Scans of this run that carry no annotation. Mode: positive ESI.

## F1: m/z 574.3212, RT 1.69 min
522.3543(100)
571.2582(60)
279.1591(43)
557.2889(30)
119.0854(22)
533.2887(20)
149.0219(19)
550.3121(16)
574.3154(15)
205.0863(15)

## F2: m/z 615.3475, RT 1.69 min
522.3538(100)
615.3474(69)
571.2596(64)
557.2947(50)
279.1587(47)
574.3167(27)
149.0226(26)
533.2879(23)
550.3075(20)
205.0836(19)

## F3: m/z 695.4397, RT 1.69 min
615.3475(100)
522.3582(79)
557.2936(57)
367.1928(51)
571.2613(50)
279.1583(37)
574.3298(21)
615.4477(13)
205.0885(13)
149.0217(11)

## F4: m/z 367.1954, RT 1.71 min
314.3415(100)
367.1924(42)
88.1121(16)
89.1156(6)
329.2533(4)
329.1978(4)
312.2984(3)
297.2395(2)
329.1728(2)

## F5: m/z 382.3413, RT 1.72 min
314.3419(100)
367.1922(69)
374.2585(50)
283.2609(31)
372.3501(27)
358.2293(16)
367.2576(15)
196.1266(13)
374.2164(13)
253.1718(13)

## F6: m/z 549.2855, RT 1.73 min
512.4153(100)
549.2872(68)
492.3446(65)
327.2013(29)
495.3885(15)
59.0625(15)
184.0723(8)
185.0757(4)
177.1126(3)
133.0871(3)

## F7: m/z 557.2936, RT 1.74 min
549.2861(100)
512.4165(52)
492.3446(35)
557.2932(15)
327.2013(12)
495.3913(9)
512.3572(7)
549.3785(6)
119.0843(5)
371.2306(5)

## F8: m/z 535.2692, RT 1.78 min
532.3370(100)
473.2613(38)
535.2671(30)
499.1990(16)
327.2897(14)
59.0626(14)
435.1686(12)
146.9813(8)
457.1501(6)
491.2290(3)

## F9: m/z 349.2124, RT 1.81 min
151.0959(100)
349.2112(65)
319.2870(41)
322.2747(23)
336.3079(20)
336.1261(8)
236.1485(6)
133.0844(4)
305.2408(2)
322.2201(2)

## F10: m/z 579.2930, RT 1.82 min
570.4609(100)
371.2299(38)
301.1412(23)
579.2978(11)
553.4366(5)
177.1129(5)
133.0856(5)
457.1507(4)
513.2177(2)
512.3615(2)

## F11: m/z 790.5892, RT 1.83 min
746.5649(100)
790.5881(45)
547.3325(18)
679.4368(12)
663.4644(5)
591.3546(4)
133.0863(4)
177.1105(3)
570.4604(2)

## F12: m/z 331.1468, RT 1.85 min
235.1469(100)
220.1246(66)
254.2474(42)
272.2569(30)
214.2495(18)
205.1009(13)
223.1492(7)
150.0261(5)
91.0539(4)
149.0231(4)

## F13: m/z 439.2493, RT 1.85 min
435.1695(100)
229.0026(63)
439.2479(39)
235.1484(28)
183.0400(26)
165.0311(26)
220.1259(20)
379.1064(10)
135.0804(10)
254.2464(9)

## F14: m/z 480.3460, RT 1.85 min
435.1683(100)
339.2884(57)
439.2522(56)
229.0014(55)
462.2975(21)
235.1476(19)
183.0419(19)
220.1229(16)
165.0305(13)
379.1068(13)

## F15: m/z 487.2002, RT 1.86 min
480.3337(100)
339.2884(26)
435.1667(25)
487.1966(16)
439.2491(15)
462.2979(7)
229.0018(7)
184.0719(5)
219.0555(4)
379.1032(4)

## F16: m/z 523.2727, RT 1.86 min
184.0733(100)
510.3565(60)
492.3470(22)
523.2750(11)
327.2890(11)
124.9991(9)
59.0628(6)
433.2702(3)

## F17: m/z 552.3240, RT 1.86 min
510.3533(100)
184.0728(87)
523.2740(54)
492.3460(38)
523.3632(26)
552.3209(19)
327.2848(11)
88.1122(9)
185.0727(3)
433.2751(3)

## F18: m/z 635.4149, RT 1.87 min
510.3549(100)
619.4390(90)
635.4129(80)
492.3463(9)
568.4086(9)
184.0732(3)

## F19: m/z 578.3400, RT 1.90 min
575.4135(100)
548.3127(72)
526.4296(17)
489.2365(11)
88.1120(6)
531.2687(6)
575.3112(5)
327.2010(4)
297.2411(3)
509.4008(2)

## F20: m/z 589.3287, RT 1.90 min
575.4127(100)
548.3070(62)
589.3246(33)
578.3362(22)
489.2393(11)
59.0624(9)
526.4233(8)
548.3680(6)
575.3098(5)
578.4416(5)

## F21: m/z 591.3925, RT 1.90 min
591.3864(100)
575.4135(45)
548.3080(33)
589.3246(28)
526.4269(9)
489.2339(5)
531.2832(4)
578.3387(3)
578.4338(3)
575.3029(2)

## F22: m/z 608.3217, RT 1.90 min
591.3883(100)
608.3250(79)
575.4090(31)
548.3083(30)
589.3290(15)
578.3403(5)
489.2407(4)
104.1064(4)
526.4330(3)
463.2173(3)

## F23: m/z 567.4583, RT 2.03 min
510.3565(100)
184.0734(73)
492.3474(25)
59.0619(17)
567.4556(13)
327.2897(7)
124.9997(6)
433.2753(3)
258.1090(2)

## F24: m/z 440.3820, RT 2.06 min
433.1558(100)
377.0902(22)
321.0305(12)
440.3840(10)
223.0522(10)
335.1786(9)
240.1511(7)
279.1138(7)
241.1540(6)
244.9991(6)

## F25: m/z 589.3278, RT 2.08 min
589.3279(100)
576.3256(16)
59.0631(13)
553.2587(8)
531.2740(3)
526.4283(2)
587.4559(1)

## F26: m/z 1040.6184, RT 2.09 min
760.5817(100)
589.3287(49)
510.3557(38)
547.3320(15)
604.3618(11)
1040.6294(7)
177.1124(2)
133.0849(2)

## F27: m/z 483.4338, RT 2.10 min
425.2671(100)
283.1759(54)
284.1791(50)
466.3822(29)
133.0858(21)
177.1114(11)
89.0607(8)
191.1800(8)
134.0898(6)
178.1146(4)

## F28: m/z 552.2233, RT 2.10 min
455.1364(100)
511.1989(86)
483.4096(65)
425.2655(26)
283.1740(21)
284.1799(16)
466.3824(13)
473.1439(8)
535.2904(6)
529.2073(4)

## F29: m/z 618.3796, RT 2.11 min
618.3781(100)
88.1133(20)
591.3373(17)
455.1357(2)
531.2730(2)
511.2015(1)
532.2803(1)
616.4116(1)

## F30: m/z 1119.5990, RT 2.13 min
531.2748(100)
589.3267(64)
1078.5681(29)
548.3014(18)
397.2015(7)
411.1796(4)
1119.5933(4)
263.1285(2)
307.1178(2)

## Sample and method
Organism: Mus musculus
Run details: genotype: Abca1/Abcg1 double knockout, cone specific; time: 1 year old; material: retinal tissue
Study: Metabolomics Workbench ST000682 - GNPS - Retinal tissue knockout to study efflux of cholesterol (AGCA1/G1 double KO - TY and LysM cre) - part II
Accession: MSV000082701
